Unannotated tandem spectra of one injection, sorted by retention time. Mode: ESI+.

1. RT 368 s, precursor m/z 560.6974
large [> 50 %]: 398.3088 / 542.2875 | medium [10–50 %]: 380.2999 / 399.3206 / 543.2828 | small [≤ 10 %]: 184.1569 / 271.2367 / 309.0217 / 365.2287 / 366.3106 / 367.2596 / 369.3463 / 381.3518 / 382.2854 / 400.2871 / 433.0532 / 441.3013 / 457.9281 / 472.1672 / 528.2888 / 540.9474 / 541.4305 / 544.2484 / 544.6081

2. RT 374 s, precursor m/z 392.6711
large [> 50 %]: 377.2704 / 379.2311 | medium [10–50 %]: 378.2682 | small [≤ 10 %]: 146.9958 / 150.0523 / 171.0240 / 191.2232 / 349.3882 / 351.3226 / 366.3419

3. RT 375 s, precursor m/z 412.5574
large [> 50 %]: 396.3647 / 397.2781 | medium [10–50 %]: 145.1282 / 147.1624 / 161.9593 / 173.0905 / 199.0842 / 206.1158 / 267.1832 / 268.1266 / 354.2902 / 380.1641 / 380.3666 / 382.2469 / 384.3760 / 385.3030 / 393.2567 / 394.3043 / 395.1903 | small [≤ 10 %]: 119.0528 / 125.0843 / 166.9911 / 175.0215 / 185.0842 / 191.1783 / 234.1543 / 253.0217 / 257.1472 / 272.1157 / 299.2717 / 324.2404 / 330.2716 / 365.1158 / 365.8344 / 381.1784 / 398.3110

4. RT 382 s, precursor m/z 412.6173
large [> 50 %]: 396.2446 / 397.2877 | medium [10–50 %]: 173.1261 / 267.1448 / 269.2030 / 283.2011 / 301.0988 / 354.0738 / 364.2271 / 369.2471 / 380.2058 / 382.1141 / 391.3695 / 393.2315 / 394.3135 / 395.1667 / 395.4713 | small [≤ 10 %]: 159.1426 / 223.0362 / 231.0367 / 241.0944 / 249.1334 / 261.1428 / 268.1475 / 271.1956 / 296.1590 / 321.0942 / 336.1033 / 340.0598 / 375.2297 / 377.1674 / 379.1903 / 384.2700 / 388.1166 / 398.0348 / 398.3324

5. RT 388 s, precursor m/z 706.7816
large [> 50 %]: 560.3582 | medium [10–50 %]: 398.3347 / 561.3575 | small [≤ 10 %]: 253.1735 / 366.2529 / 380.3523 / 381.2631 / 399.3309 / 400.2969 / 562.3611 / 563.3806 / 689.3589 / 704.3511

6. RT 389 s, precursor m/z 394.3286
large [> 50 %]: 379.2658 | medium [10–50 %]: 377.2720 / 378.2691 / 380.2674 / 392.2571 | small [≤ 10 %]: 150.1384 / 171.0814 / 204.2186 / 309.1328 / 366.2567 / 374.2714 / 376.2981

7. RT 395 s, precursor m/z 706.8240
large [> 50 %]: 560.3491 | medium [10–50 %]: 398.3432 / 561.3334 | small [≤ 10 %]: 271.1063 / 272.1539 / 338.3498 / 366.3788 / 367.1930 / 380.3165 / 381.3527 / 399.4082 / 562.2837 / 579.2738

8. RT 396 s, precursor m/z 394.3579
large [> 50 %]: 377.2655 / 379.2757 | medium [10–50 %]: 380.2871 | small [≤ 10 %]: 121.0980 / 149.0873 / 150.1112 / 152.1754 / 159.1077 / 162.0860 / 171.1201 / 177.1157 / 204.1646 / 227.0824 / 237.0432 / 243.2328 / 251.1671 / 255.0745 / 265.0812 / 265.2576 / 267.2391 / 268.1773 / 269.2166 / 282.9908 / 287.1951 / 293.0574 / 324.1614 / 340.0532 / 348.6802 / 349.2259 / 364.1320 / 366.3550 / 375.2355 / 376.1415 / 378.2481 / 381.2195 / 392.2920

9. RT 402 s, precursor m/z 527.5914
large [> 50 %]: 355.1633 / 457.2886 / 509.2484 / 510.3334 | medium [10–50 %]: 273.0989 / 349.1620 / 353.1364 / 354.0923 / 367.1235 / 509.3796 | small [≤ 10 %]: 151.1144 / 179.0788 / 211.1777 / 271.0655 / 271.2432 / 277.1777 / 284.0206 / 285.1034 / 295.1467 / 301.0845 / 337.2091 / 356.0710 / 357.3358 / 368.1746 / 383.1466 / 397.1778 / 439.1119 / 439.2796 / 440.1794 / 441.4264 / 458.2195 / 459.1467 / 483.0563 / 491.2712 / 508.8344 / 511.2596

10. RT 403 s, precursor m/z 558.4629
large [> 50 %]: 305.0874 / 308.1559 / 326.1029 / 394.0920 | medium [10–50 %]: 254.9100 / 290.0754 / 305.9892 / 310.0465 / 326.9901 / 328.0770 / 333.9860 / 352.1154 / 368.1728 / 395.0403 / 412.2931 / 462.1081 / 490.0244 / 492.1757 / 511.3978 / 540.3153 / 541.4310 | small [≤ 10 %]: 207.9671 / 229.0216 / 244.0535 / 245.9594 / 255.8607 / 256.2742 / 272.1155 / 291.0169 / 369.0536 / 380.9989 / 392.9738 / 393.7368 / 464.2407 / 482.3690 / 542.4641

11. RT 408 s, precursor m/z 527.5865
large [> 50 %]: 457.2086 / 509.2542 | medium [10–50 %]: 353.1635 / 355.1571 / 367.1793 / 439.2205 / 458.2361 / 510.2756 | small [≤ 10 %]: 194.1467 / 255.0026 / 258.9283 / 261.1162 / 271.1896 / 273.0750 / 274.1000 / 277.0764 / 278.1689 / 279.2043 / 283.1157 / 337.1666 / 349.1961 / 356.1380 / 360.1784 / 368.2088 / 371.0531 / 412.0907 / 421.3594 / 440.1743 / 441.1495 / 459.2982 / 460.2891 / 468.0752 / 491.2913 / 508.2222 / 511.2549 / 519.4594

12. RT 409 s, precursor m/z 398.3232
large [> 50 %]: 396.2859 | medium [10–50 %]: 253.2273 / 327.2459 | small [≤ 10 %]: 126.1639 / 128.1387 / 131.1371 / 143.0348 / 145.1259 / 147.1196 / 155.0495 / 157.1289 / 159.0955 / 173.0967 / 182.1468 / 184.0528 / 185.0674 / 190.0534 / 196.0416 / 198.0008 / 199.1601 / 211.1673 / 227.0233 / 254.0004 / 282.2581 / 328.3650 / 352.3657 / 354.2431 / 361.2405 / 368.1930 / 372.3345 / 379.2411 / 380.2844 / 381.3811 / 382.3332 / 383.3796 / 390.2098

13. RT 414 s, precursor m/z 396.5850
large [> 50 %]: 353.3286 / 381.2805 / 382.2957 | medium [10–50 %]: 121.1468 / 133.0861 / 134.0754 / 149.1076 / 150.0764 / 152.1095 / 157.1014 / 158.9994 / 161.1368 / 172.9786 / 175.2012 / 312.2360 / 324.1648 / 338.2003 / 339.1883 / 366.2603 / 380.2142 | small [≤ 10 %]: 119.0215 / 123.0532 / 135.0531 / 147.1642 / 183.1785 / 188.1156 / 190.1181 / 199.0750 / 203.0532 / 204.1246 / 212.0539 / 227.2403 / 269.1751 / 274.1666 / 325.1777 / 367.2717

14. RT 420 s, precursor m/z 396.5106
large [> 50 %]: 379.2523 / 380.2444 / 381.2699 | medium [10–50 %]: 145.0793 / 149.1436 / 173.1384 / 324.2509 / 338.2783 / 339.3344 / 353.2482 / 354.2778 / 366.3023 / 376.2765 / 382.3245 / 394.2074 / 394.4105 | small [≤ 10 %]: 126.1340 / 143.0817 / 147.1822 / 150.1868 / 161.0183 / 162.0955 / 182.0628 / 188.0006 / 204.2275 / 209.0946 / 221.0221 / 234.1622 / 299.3030 / 311.2209 / 312.2538 / 325.1316 / 352.2564 / 364.2266 / 367.1855 / 377.2693

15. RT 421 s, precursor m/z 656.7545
large [> 50 %]: 543.2530 | medium [10–50 %]: 225.1354 / 295.2083 / 494.2058 / 544.2267 / 545.2069 / 625.2768 / 638.2708 | small [≤ 10 %]: 226.1896 / 267.2169 / 269.2888 / 296.1138 / 362.1728 / 390.2731 / 408.2225 / 414.1765 / 415.1952 / 432.1609 / 441.1976 / 468.2639 / 481.2090 / 482.2784 / 484.3303 / 495.3039 / 496.2871 / 499.0518 / 499.2523 / 512.1637 / 525.2317 / 527.2493 / 555.2087 / 597.1694 / 598.1936 / 620.1920 / 626.2584 / 639.2382

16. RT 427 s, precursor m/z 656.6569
large [> 50 %]: 543.2234 | medium [10–50 %]: 225.1155 / 267.2075 / 295.1590 / 494.1826 / 544.2124 / 625.2372 / 638.2640 | small [≤ 10 %]: 226.1971 / 268.2160 / 296.2526 / 297.2010 / 345.1064 / 362.1063 / 383.1411 / 390.3300 / 408.2769 / 409.3719 / 414.1530 / 415.9328 / 432.1983 / 481.1977 / 482.1865 / 495.2265 / 499.2423 / 500.1797 / 527.2155 / 542.1925 / 545.1868 / 545.3455 / 589.3262 / 597.2527 / 598.2535 / 626.2136 / 627.3285 / 639.2489

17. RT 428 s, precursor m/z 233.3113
large [> 50 %]: 215.1036 | medium [10–50 %]: 121.0144 / 131.0213 / 136.8656 / 145.1325 / 147.0381 / 149.1156 / 155.1467 / 159.0651 / 161.1469 / 169.0219 / 173.1902 / 181.1157 / 185.1565 / 185.9906 / 187.0874 / 190.9125 / 200.1152 / 203.2093 / 205.0578 / 213.2092 | small [≤ 10 %]: 135.0791 / 144.8966 / 163.1468 / 189.0514 / 197.0802 / 198.9903

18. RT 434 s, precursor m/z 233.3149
large [> 50 %]: 215.1411 | medium [10–50 %]: 131.0653 / 139.8971 / 145.0402 / 147.0718 / 158.9850 / 161.0748 / 163.0530 / 172.0842 / 173.1049 / 175.0811 / 181.8967 / 187.1725 / 189.0868 / 200.0626 / 213.0647 / 214.1064 | small [≤ 10 %]: 120.8656 / 121.1130 / 143.1451 / 144.0844 / 149.0024 / 156.0801 / 169.1152 / 171.1150 / 185.0528 / 186.1783 / 190.0534 / 191.0090 / 203.2358 / 214.7711 / 217.1782

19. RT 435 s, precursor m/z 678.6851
large [> 50 %]: 373.1683 / 415.2455 / 429.2285 / 499.2546 / 576.2207 / 648.2856 | medium [10–50 %]: 360.1876 / 374.1971 / 388.1954 / 400.2399 / 402.2053 / 416.1742 / 430.2602 / 431.2783 / 443.2286 / 456.2255 / 457.2400 / 458.2534 / 459.3161 / 463.1860 / 477.2245 / 478.1984 / 486.2421 / 487.2570 / 500.2083 / 505.1744 / 527.2401 / 548.2232 / 563.2316 / 575.1987 / 577.2482 / 604.2065 / 618.2424 / 619.2117 / 649.2817 / 650.2564

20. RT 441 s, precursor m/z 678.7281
large [> 50 %]: 415.2014 / 429.2176 / 486.2334 / 499.2592 / 648.2333 | medium [10–50 %]: 373.1752 / 374.1970 / 387.2363 / 388.1764 / 402.1937 / 416.2690 / 430.2121 / 431.2512 / 443.2634 / 447.3519 / 456.1960 / 458.2697 / 463.1920 / 472.3179 / 473.3019 / 500.3099 / 505.2285 / 506.2561 / 576.2379 / 618.1910 / 619.2407 / 620.2243 / 632.2617 / 647.2031 / 649.2409 / 650.2521 / 662.1865 | small [≤ 10 %]: 332.2090 / 477.1914 / 478.3463 / 548.1949

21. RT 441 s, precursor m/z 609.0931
large [> 50 %]: 305.2034 / 425.2047 / 497.2446 / 580.3116 / 590.2411 | medium [10–50 %]: 211.1793 / 267.2127 / 295.2175 / 306.1810 / 379.1734 / 398.2105 / 408.2092 / 426.2054 / 495.2650 / 496.3435 / 498.2629 / 509.2776 / 581.2651 / 582.3061 / 591.2640 / 592.2771 | small [≤ 10 %]: 277.1928 / 314.1166 / 315.1324 / 322.2343 / 339.2095 / 370.2231 / 384.1552 / 399.2650 / 406.2847 / 469.3106 / 479.2939 / 481.2253 / 562.2883 / 563.2939 / 564.3365

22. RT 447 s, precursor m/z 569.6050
large [> 50 %]: 509.2962 | medium [10–50 %]: 353.1609 / 510.2771 | small [≤ 10 %]: 354.1693 / 439.2429 / 511.2509

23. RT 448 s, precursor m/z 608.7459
large [> 50 %]: 305.1541 / 580.2966 / 590.2579 | medium [10–50 %]: 211.1071 / 295.1711 / 306.1736 / 314.1339 / 379.2039 / 398.2159 / 408.1659 / 425.2080 / 426.2191 / 495.2094 / 497.1929 / 498.2914 / 581.3320 / 591.2140 | small [≤ 10 %]: 208.1437 / 267.1505 / 269.1119 / 296.1049 / 315.0970 / 322.1638 / 339.1031 / 370.1367 / 380.2244 / 396.1459 / 399.2235 / 407.1794 / 479.2337 / 481.2775 / 496.2622 / 562.2101 / 563.2404 / 564.3044 / 582.1946

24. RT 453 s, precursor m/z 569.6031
large [> 50 %]: 509.2891 | medium [10–50 %]: 353.1957 / 510.2666 | small [≤ 10 %]: 354.1888 / 355.0979 / 491.3941 / 511.2940

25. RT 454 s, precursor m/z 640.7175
large [> 50 %]: 608.2949 | medium [10–50 %]: 295.1662 / 527.2562 / 590.2708 / 609.2277 | small [≤ 10 %]: 267.2011 / 294.2141 / 296.1604 / 297.1251 / 298.1473 / 305.2553 / 314.2154 / 354.2472 / 398.2079 / 425.1902 / 457.0668 / 463.4160 / 465.2880 / 482.2713 / 495.3156 / 497.2350 / 498.2482 / 499.2376 / 526.2759 / 528.2378 / 529.1762 / 580.2816 / 581.2952 / 582.2384 / 591.2025 / 610.2050 / 611.3188 / 612.2876 / 613.2880 / 614.3509 / 624.2897

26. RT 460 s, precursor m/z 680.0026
large [> 50 %]: 647.2124 / 648.2031 | medium [10–50 %]: 486.2419 / 487.2497 / 499.2775 / 649.1881 / 650.2628 | small [≤ 10 %]: 364.0798 / 373.1594 / 402.1978 / 415.2074 / 429.2502 / 458.3591 / 478.2025 / 491.1822 / 500.2669 / 502.3700 / 505.2304 / 506.2119 / 515.1573 / 521.1841 / 548.3342 / 549.2128 / 576.2600 / 577.2532 / 603.2602 / 604.2750 / 605.2159 / 619.2264 / 620.2725 / 630.2383 / 631.2314 / 632.2791 / 646.3081 / 660.2328 / 662.3001

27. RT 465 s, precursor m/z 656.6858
large [> 50 %]: 543.2541 | medium [10–50 %]: 544.2089 / 628.3154 / 629.2791 | small [≤ 10 %]: 225.1411 / 267.2393 / 294.2074 / 295.2133 / 296.1864 / 312.2381 / 334.0582 / 362.1280 / 390.3081 / 456.0737 / 473.2461 / 474.2394 / 484.1237 / 515.3448 / 516.2416 / 525.1887 / 527.3411 / 545.2064 / 573.2466 / 590.2021 / 596.2710 / 600.2833 / 610.2448 / 611.2651 / 630.3899 / 638.2571 / 639.1870 / 640.3200

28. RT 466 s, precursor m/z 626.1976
large [> 50 %]: 513.2260 / 598.2822 | medium [10–50 %]: 514.2295 / 592.2738 / 599.2506 / 610.2491 | small [≤ 10 %]: 267.2284 / 268.0990 / 295.1945 / 304.0923 / 312.2411 / 315.1425 / 443.1587 / 477.3356 / 478.3019 / 484.9940 / 485.4090 / 487.2766 / 497.1691 / 498.2621 / 511.2060 / 512.2026 / 515.2661 / 516.2706 / 525.3097 / 578.3258 / 580.3006 / 581.3005 / 593.1594 / 593.3043 / 594.2682 / 597.2914 / 600.2688 / 607.2861 / 608.0955 / 609.2906

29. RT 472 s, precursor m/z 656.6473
large [> 50 %]: 543.2366 / 628.3044 | medium [10–50 %]: 544.2384 / 545.2406 / 629.3078 / 640.2831 | small [≤ 10 %]: 267.1705 / 268.2333 / 294.1838 / 295.1890 / 312.2217 / 317.1455 / 334.1602 / 362.2204 / 390.3193 / 418.2664 / 423.0953 / 433.2254 / 473.2498 / 474.1982 / 475.2017 / 483.2173 / 495.1790 / 513.3326 / 515.3453 / 516.1730 / 527.3232 / 573.2993 / 579.2407 / 607.2445 / 608.2271 / 610.2469 / 611.1913 / 630.2671 / 638.2036 / 639.3279

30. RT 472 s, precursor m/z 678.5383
large [> 50 %]: 499.2302 / 505.2120 | medium [10–50 %]: 330.1342 / 386.1814 / 400.2380 / 442.2626 / 447.2113 / 456.2703 / 491.2667 / 500.2743 / 506.2248 / 507.1279 / 533.2106 / 547.1853 / 548.2622 / 575.2170 / 576.2357 / 619.1960 / 647.2339 / 648.2341 / 649.2853 / 650.2610 | small [≤ 10 %]: 331.1796 / 332.1990 / 373.1824 / 387.1729 / 401.2247 / 422.1175 / 429.2115 / 457.2654 / 478.2106 / 479.1495 / 535.2000 / 563.2496 / 604.2627 / 605.1526

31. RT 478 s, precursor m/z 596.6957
large [> 50 %]: 483.2589 / 513.2509 / 568.3108 | medium [10–50 %]: 295.1977 / 484.2266 / 485.2607 / 514.2563 / 569.2640 / 570.3160 / 578.2952 | small [≤ 10 %]: 211.1615 / 267.2087 / 269.2619 / 296.2288 / 356.2557 / 372.1891 / 374.1895 / 390.3508 / 395.2200 / 400.2342 / 413.1866 / 440.4288 / 441.1651 / 449.3340 / 450.2464 / 467.2856 / 468.2149 / 486.2696 / 495.2188 / 496.2938 / 497.1824 / 515.2892 / 552.3491 / 579.2568 / 580.3043 / 581.3534

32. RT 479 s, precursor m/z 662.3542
large [> 50 %]: 631.2614 / 632.2435 | medium [10–50 %]: 559.2275 / 633.2320 | small [≤ 10 %]: 363.1796 / 373.1891 / 402.2167 / 403.2560 / 415.2839 / 429.2227 / 430.2370 / 431.2831 / 446.1952 / 463.2793 / 474.2462 / 487.2565 / 489.1626 / 490.1705 / 502.2435 / 503.1837 / 516.2946 / 517.2346 / 518.2148 / 530.2560 / 532.2628 / 544.2977 / 545.1898 / 558.2839 / 560.3101 / 586.2394 / 588.2535 / 589.3015 / 602.2513 / 629.2988 / 630.3044 / 634.2852

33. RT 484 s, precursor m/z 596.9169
large [> 50 %]: 483.2468 / 485.2471 / 513.2220 / 568.2930 | medium [10–50 %]: 267.2664 / 295.1812 / 484.2289 / 514.2834 / 569.2853 / 570.3113 / 578.2751 | small [≤ 10 %]: 211.1479 / 225.2157 / 268.1841 / 296.1468 / 297.2244 / 303.0810 / 312.1989 / 321.0218 / 395.1602 / 400.1409 / 412.1810 / 413.2829 / 449.2357 / 450.1953 / 467.2332 / 469.3564 / 482.3366 / 487.2528 / 515.2858 / 552.3643 / 562.3031 / 567.3033 / 579.2714 / 580.1937 / 581.2372

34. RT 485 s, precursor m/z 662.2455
large [> 50 %]: 631.2480 / 632.2580 | medium [10–50 %]: 373.1776 / 402.1691 / 415.2104 / 429.2499 / 458.2161 / 486.2285 / 502.2281 / 560.2378 / 630.2015 / 633.2223 | small [≤ 10 %]: 374.2510 / 387.1632 / 416.2092 / 430.2431 / 431.1418 / 446.1866 / 457.2449 / 459.3376 / 460.2338 / 474.2937 / 487.2190 / 500.3779 / 503.1716 / 515.1936 / 516.2522 / 545.3060 / 558.2198 / 559.2175 / 574.1835 / 575.2417 / 586.2173 / 587.2288 / 588.1514 / 634.2160

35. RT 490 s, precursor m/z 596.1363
large [> 50 %]: 481.2732 / 566.3195 | medium [10–50 %]: 295.1642 / 411.2195 / 477.3222 / 482.2619 / 483.2221 / 493.2786 / 567.3054 / 568.2965 / 576.2795 | small [≤ 10 %]: 225.1245 / 249.1287 / 267.1893 / 268.1718 / 277.1772 / 294.1506 / 296.2084 / 309.2195 / 370.2489 / 390.2917 / 412.2241 / 437.3269 / 445.2597 / 465.3000 / 466.2534 / 468.3627 / 478.2635 / 484.2330 / 485.1302 / 494.2946 / 511.3279 / 513.2322 / 569.3292 / 577.2524 / 578.2166

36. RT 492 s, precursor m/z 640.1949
large [> 50 %]: 300.1785 / 345.1392 / 525.2463 / 555.1882 / 594.2917 / 610.2760 / 621.2454 | medium [10–50 %]: 203.0590 / 212.0721 / 231.0712 / 251.1293 / 252.1545 / 267.2548 / 268.1510 / 283.2253 / 296.1766 / 301.1656 / 327.0840 / 379.1738 / 424.1978 / 425.1664 / 480.3094 / 481.2888 / 509.2470 / 510.2589 / 526.2323 / 527.2514 / 556.2113 / 563.3280 / 564.3049 / 595.3119 / 607.2443 / 608.3514 / 611.3060 / 612.3467 / 622.2544

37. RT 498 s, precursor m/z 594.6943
large [> 50 %]: 481.2441 / 566.2919 | medium [10–50 %]: 295.1628 / 411.1761 / 482.2044 / 493.2450 / 567.2924 / 576.3424 | small [≤ 10 %]: 267.2035 / 277.1548 / 277.2810 / 279.1469 / 281.1201 / 296.1375 / 309.1425 / 312.2020 / 370.2189 / 408.2653 / 412.2296 / 437.1626 / 445.2998 / 446.1878 / 465.2929 / 466.2499 / 468.3344 / 477.3542 / 478.2549 / 480.3875 / 483.2758 / 484.0074 / 494.2401 / 495.1972 / 511.1605 / 549.2485 / 568.3221 / 577.2643

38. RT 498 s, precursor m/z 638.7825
large [> 50 %]: 555.1956 / 594.2723 / 610.2863 / 621.2390 | medium [10–50 %]: 252.1022 / 268.1739 / 296.0980 / 300.1154 / 328.0795 / 344.1083 / 345.1313 / 346.0592 / 424.1614 / 425.1291 / 481.2275 / 483.2270 / 509.1879 / 525.1901 / 526.2216 / 563.2113 / 595.3183 / 607.2945 / 611.2388 / 620.1885 / 622.3336 | small [≤ 10 %]: 211.9884 / 230.9613 / 237.0674 / 283.0829 / 301.1378 / 380.1023 / 414.2541 / 527.2146 / 554.6984 / 556.2950 / 608.3206

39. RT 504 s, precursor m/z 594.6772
large [> 50 %]: 481.2565 / 566.3254 | medium [10–50 %]: 295.1729 / 411.1928 / 482.2340 / 483.2374 / 493.2435 / 567.3201 / 576.2710 | small [≤ 10 %]: 267.1058 / 270.2086 / 272.1156 / 277.2165 / 296.2066 / 298.1109 / 309.1810 / 312.1694 / 370.2031 / 408.2744 / 409.2053 / 412.2198 / 437.2834 / 438.3789 / 465.3244 / 466.2959 / 468.5569 / 477.2822 / 484.2520 / 494.2127 / 494.4014 / 495.3124 / 511.2262 / 550.3307 / 568.3406 / 577.2466 / 578.2478

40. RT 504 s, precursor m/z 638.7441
large [> 50 %]: 300.1551 / 594.2665 / 610.2396 / 621.2221 | medium [10–50 %]: 251.1249 / 252.0934 / 268.1578 / 280.1121 / 295.1185 / 296.1353 / 344.1709 / 345.1353 / 379.1783 / 424.1638 / 425.1959 / 455.1451 / 475.1968 / 478.2640 / 480.2792 / 509.1459 / 525.2230 / 526.2247 / 527.2206 / 555.1930 / 590.2131 / 595.2177 / 606.2898 / 607.2727 / 608.2415 / 609.2745 / 611.2952 / 612.2751 / 620.2598 / 622.2404 | small [≤ 10 %]: 203.0826 / 623.2609

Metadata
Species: Fungi
Instrument: amaZon X
Preparation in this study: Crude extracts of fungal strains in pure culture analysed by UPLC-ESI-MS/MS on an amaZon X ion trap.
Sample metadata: setting: root endosphere isolate; method: UPLC-ESI-MS/MS, amaZon X; material: crude extract of pure fungal culture
Study: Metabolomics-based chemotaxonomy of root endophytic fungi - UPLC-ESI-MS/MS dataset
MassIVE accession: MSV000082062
